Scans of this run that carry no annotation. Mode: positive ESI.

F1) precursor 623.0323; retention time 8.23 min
623.0315 100
540.0035 86
477.9860 33
558.0170 24
393.9645 19
475.9902 18
455.9812 12
415.9672 12
541.0084 11
413.9717 10
331.9433 8
351.9487 8
457.9799 5
559.0161 5
353.9465 4
395.9589 4
478.9785 4

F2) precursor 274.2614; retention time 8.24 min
274.2617 100
256.2501 24
254.2345 15
88.0468 12
212.2225 10
106.0543 6
70.0312 6
230.1266 5
257.2523 5

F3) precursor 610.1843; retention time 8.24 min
355.0617 100
299.0494 51
239.0792 45
284.9971 35
356.0579 32
149.0216 21
357.0574 21
221.0668 18
167.0339 18
281.0369 17
285.9990 17
418.9910 17
300.0533 15
608.6687 15
91.0269 13
400.9774 11
73.0139 11
266.9870 10
415.0294 10
283.2504 9
147.0424 9
373.0721 9
311.2874 8
359.0235 8
416.0255 8
303.0178 8
282.0390 7
607.5355 7
286.9975 7
345.9632 7
344.9710 7
283.0373 6
222.0723 5
240.0820 5
301.0492 5
338.3706 5

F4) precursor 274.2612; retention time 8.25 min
274.2607 100
256.2515 16
254.2364 12
106.0580 11
212.2201 7
102.0634 6
230.2246 6
255.2334 5
88.0420 4

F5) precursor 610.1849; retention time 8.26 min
355.0616 100
239.0788 56
299.0516 42
356.0608 40
284.9969 33
357.0585 21
167.0335 20
149.0215 16
418.9906 16
286.0003 14
221.0681 13
608.6686 10
415.0305 10
300.0490 10
240.0816 9
286.9956 9
419.9900 9
607.5311 8
281.0374 8
400.9800 8
225.0255 7
344.9662 7
311.2851 7
416.0324 7
283.2467 7
266.9861 7
358.0606 5
608.5292 5
359.0195 5
301.0436 5
73.0127 4
303.0139 4
222.0681 4
345.9789 4
437.1813 4
282.0408 4

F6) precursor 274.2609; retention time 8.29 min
274.2605 100
256.2516 13
102.0617 11
88.0454 10
106.0561 10
254.2328 9
212.2220 8
191.0668 5

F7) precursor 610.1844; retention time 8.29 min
355.0612 100
299.0490 55
239.0800 39
356.0615 37
284.9974 36
221.0665 24
167.0342 22
149.0207 20
357.0610 19
415.0314 18
418.9884 13
266.9870 13
283.2525 13
240.0789 11
300.0520 11
147.0412 11
285.9960 11
608.6710 10
416.0351 10
344.9682 9
607.5244 9
73.0131 9
281.0371 8
400.9767 8
371.0980 8
373.0736 8
91.0264 7
225.0274 6
607.3967 6
401.9746 5
607.4693 5
301.0496 5
303.0085 5
608.5300 5
374.0723 5
286.9951 5

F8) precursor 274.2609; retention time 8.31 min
274.2616 100
254.2355 19
256.2457 12
70.0311 12
102.0617 8
88.0435 7
100.0469 6
106.0571 6
212.2161 6
230.2343 5
230.1217 4
257.2540 4

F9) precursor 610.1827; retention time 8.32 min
355.0614 100
239.0795 47
299.0485 45
284.9976 39
356.0633 32
221.0669 22
167.0347 21
357.0576 18
418.9902 17
73.0141 14
240.0811 14
415.0288 14
149.0203 12
266.9849 11
281.0390 10
285.9962 9
300.0514 9
344.9646 9
311.2831 8
607.4716 8
607.5240 8
607.2851 7
268.9659 7
419.9840 6
303.0091 6
607.4308 6
400.9788 6
416.0326 6
283.2524 5
489.0457 5
284.2539 5
358.0558 5
373.0685 5
223.0620 5
608.5280 5
359.0167 5

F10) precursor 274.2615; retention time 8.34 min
274.2608 100
256.2481 19
106.0577 9
254.2352 7
272.2478 7
88.0440 6
230.2316 6
212.2235 5
230.1264 4

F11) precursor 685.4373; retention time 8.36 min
685.4378 100

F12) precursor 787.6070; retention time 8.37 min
785.5953 100
787.6049 86
124.0606 41
551.3306 19
495.2637 16
607.3967 15
663.4548 13
319.2152 9
529.3495 8
489.3551 8
613.4796 7
615.4914 6
552.3373 6
608.3998 5
531.3609 5
496.2733 4
616.4980 4
664.4512 4
532.3710 3
530.3475 3
321.2261 3
785.1860 2
784.5819 2

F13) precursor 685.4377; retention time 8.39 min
685.4377 100
683.5201 1

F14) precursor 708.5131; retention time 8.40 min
607.3915 100
551.3254 96
495.2651 89
663.4550 70
608.3994 44
552.3336 44
664.4568 41
496.2659 26
705.5155 20
439.2008 19
706.4844 14
609.3947 13
706.5562 13
553.3303 9
706.3664 7
705.3521 6
705.4453 6
665.4553 6
706.1356 6
705.6286 5

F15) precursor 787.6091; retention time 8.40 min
785.5931 100
787.6086 90
124.0606 58
551.3251 24
607.3908 21
495.2603 19
663.4512 18
489.3500 13
608.3900 11
529.3463 8
664.4562 7
319.2143 7
531.3573 6
490.3601 6
615.4970 6
439.1980 5
496.2662 5
613.4761 5
614.4776 4
321.2302 4
552.3328 4
530.3489 3
125.0598 3
467.3698 3
320.2142 3
128.0838 3
616.5060 2
553.3444 2
237.0945 2
507.3541 2

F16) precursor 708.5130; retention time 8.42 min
551.3269 100
607.3911 94
495.2611 76
664.4582 45
663.4581 45
552.3325 37
608.3929 32
496.2694 27
705.5164 16
706.4835 13
706.1489 13
439.1952 12
665.4622 8
706.8243 8
706.3794 6
383.1305 5
609.3929 5
498.2630 4
437.1996 4
553.3274 4
610.4020 4
705.3684 4
440.2068 4
170.9922 4

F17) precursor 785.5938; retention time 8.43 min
785.5941 100
124.0611 53
551.3281 24
607.3933 18
663.4577 18
495.2628 13
319.2149 12
608.3928 10
489.3528 9
529.3492 7
531.3604 7
496.2701 7
664.4688 7
552.3315 7
615.4940 6
613.4857 6
125.0608 5
783.1824 4
439.1968 4
782.1833 3
665.4575 3
505.3426 3
491.3759 3
614.4852 3
609.3989 2
530.3536 2
783.6031 2
467.3665 2
122.0672 2
321.2305 2

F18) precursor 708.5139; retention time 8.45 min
495.2645 100
663.4538 89
551.3255 88
607.3900 82
608.3990 38
552.3293 35
706.4814 21
664.4536 20
496.2608 18
439.1999 15
609.3945 12
705.5098 9
553.3383 9
706.8156 9
706.1458 8
705.3763 8
686.8033 8
383.1355 7
497.2714 7
665.4763 6
440.1960 5
223.0735 5
706.3680 5
705.5597 4

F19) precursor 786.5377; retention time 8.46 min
124.0613 100
551.3267 31
663.4563 28
607.3941 27
319.2148 26
495.2668 22
125.0633 22
608.3936 18
489.3505 16
529.3514 16
613.4772 13
664.4562 12
552.3401 11
496.2664 11
614.4813 10
783.1942 9
784.1779 8
783.6555 8
615.4999 8
439.1964 7
531.3646 6
530.3506 6
616.5020 5
320.2286 5
532.3699 4
783.5867 4
609.3759 4
784.1202 4

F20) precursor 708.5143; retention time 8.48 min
607.3898 100
495.2658 84
663.4545 84
551.3247 79
608.3927 48
552.3310 43
664.4603 34
496.2647 29
706.4832 27
706.8174 24
706.1541 22
705.5114 14
609.4014 11
665.4595 11
439.1971 11
708.5049 9
705.3932 7
705.3580 6
553.3395 6
497.2744 6
687.4711 6
706.6072 5

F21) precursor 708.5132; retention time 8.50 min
551.3271 100
607.3911 91
495.2638 82
706.1501 60
663.4545 46
608.3932 45
552.3332 41
706.4932 35
664.4576 28
496.2654 26
439.1965 24
706.8209 22
705.4694 11
705.5405 10
609.3943 9
708.5055 7
437.1906 7
706.3758 7
553.3286 7
686.7877 6
705.3770 6
665.4587 5

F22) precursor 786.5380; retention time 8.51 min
124.0613 100
551.3263 43
319.2132 40
495.2627 31
607.3892 31
663.4545 28
664.4549 24
552.3364 18
613.4780 16
784.1757 16
608.3900 14
783.1868 12
784.1266 12
615.5002 12
564.3867 9
529.3517 9
295.1376 8
530.3506 8
125.0636 8
496.2594 8
783.6202 7
784.6314 7
614.4742 7
489.3542 7
151.0885 7
128.0815 7
727.6794 7

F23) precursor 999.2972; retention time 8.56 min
355.0618 100
371.0925 51
299.0499 34
356.0622 34
359.0208 30
429.0830 30
357.0580 20
360.0214 17
430.0842 17
445.1146 17
373.0857 15
372.0930 15
223.0468 14
284.9981 13
361.0164 13
503.1073 9
300.0475 8
239.0784 7
446.1166 7
415.0294 6
431.0883 6
297.0711 6
341.0092 5
504.1043 5
286.9973 5
167.0335 5
301.0502 4
224.0473 4
266.9829 4
447.1181 4
281.0367 4
374.0906 4
358.0579 4
149.0207 4
268.9690 3
225.0314 3

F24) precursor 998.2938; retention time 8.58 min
355.0618 100
371.0926 47
359.0200 39
429.0827 32
356.0619 32
299.0493 29
445.1121 22
357.0594 20
372.0927 14
223.0462 14
430.0830 13
373.0894 12
341.0086 10
360.0177 10
300.0522 9
446.1130 8
284.9980 8
239.0793 7
431.0815 7
297.0698 7
361.0236 6
167.0328 6
281.0382 6
358.0616 4
149.0213 4
301.0488 4
503.0996 4
225.0267 4
298.0719 4
303.0079 3
415.0286 3
504.1115 3
447.1153 3
224.0493 3
286.9931 3
432.0794 3

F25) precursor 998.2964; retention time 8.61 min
355.0619 100
359.0199 49
371.0934 48
299.0495 40
356.0618 37
429.0810 37
445.1159 21
357.0600 20
284.9990 18
372.0929 15
223.0454 15
430.0833 14
360.0234 13
446.1194 12
297.0707 11
373.0822 10
300.0507 9
281.0393 9
431.0770 8
341.0089 8
361.0204 7
447.1184 6
285.9986 6
301.0485 6
167.0358 5
224.0505 5
358.0574 5
226.0280 4
415.0274 4
239.0789 4
282.0410 4
149.0215 4
298.0722 3
225.0344 3
374.0805 3
287.0003 3

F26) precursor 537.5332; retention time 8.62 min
282.2678 100
299.2940 22
283.2702 18
281.2813 14
256.2484 8
311.2857 8
284.2786 7
300.2986 5
262.2371 5
264.2551 4
478.4904 4
535.3093 3
263.2442 2
535.4073 2
312.2880 2
251.0735 2
254.2333 2
208.1838 1
109.0706 1
285.2904 1

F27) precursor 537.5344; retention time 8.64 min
282.2667 100
299.2956 21
281.2849 19
283.2704 19
311.2874 6
284.2811 6
256.2508 5
300.2994 3
257.2518 3
262.2388 2
478.4916 2
535.2790 2
535.3231 2
281.2514 1
537.5400 1
312.2858 1

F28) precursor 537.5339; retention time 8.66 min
282.2666 100
283.2692 22
299.2938 21
281.2825 16
300.2982 4
256.2497 4
311.2820 3
262.2394 3
284.2803 3
537.5324 1
254.2330 1
535.2794 1
264.2507 1
478.5030 1

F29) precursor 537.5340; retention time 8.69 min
282.2668 100
283.2705 20
299.2947 17
281.2825 16
311.2837 4
284.2787 4
300.2979 4
256.2516 3
537.5352 3
262.2394 2
264.2563 2
254.2391 1
301.3009 1
310.2997 1

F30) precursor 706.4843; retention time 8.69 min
706.4821 100
703.4691 6
551.3339 6
663.4557 6
704.5953 6
400.3687 5
607.3965 5
351.2089 5
704.5205 5
355.0541 4
226.9347 4
279.2193 4
703.6274 4
360.0237 4
703.5300 4
679.4376 4

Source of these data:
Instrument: impact HD
Preparation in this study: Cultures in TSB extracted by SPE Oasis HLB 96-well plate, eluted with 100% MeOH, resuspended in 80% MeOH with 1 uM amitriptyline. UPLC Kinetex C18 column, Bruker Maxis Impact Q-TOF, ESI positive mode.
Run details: run type: pooled QC
Dataset: Human Skin Microbiome Isolates
Keywords: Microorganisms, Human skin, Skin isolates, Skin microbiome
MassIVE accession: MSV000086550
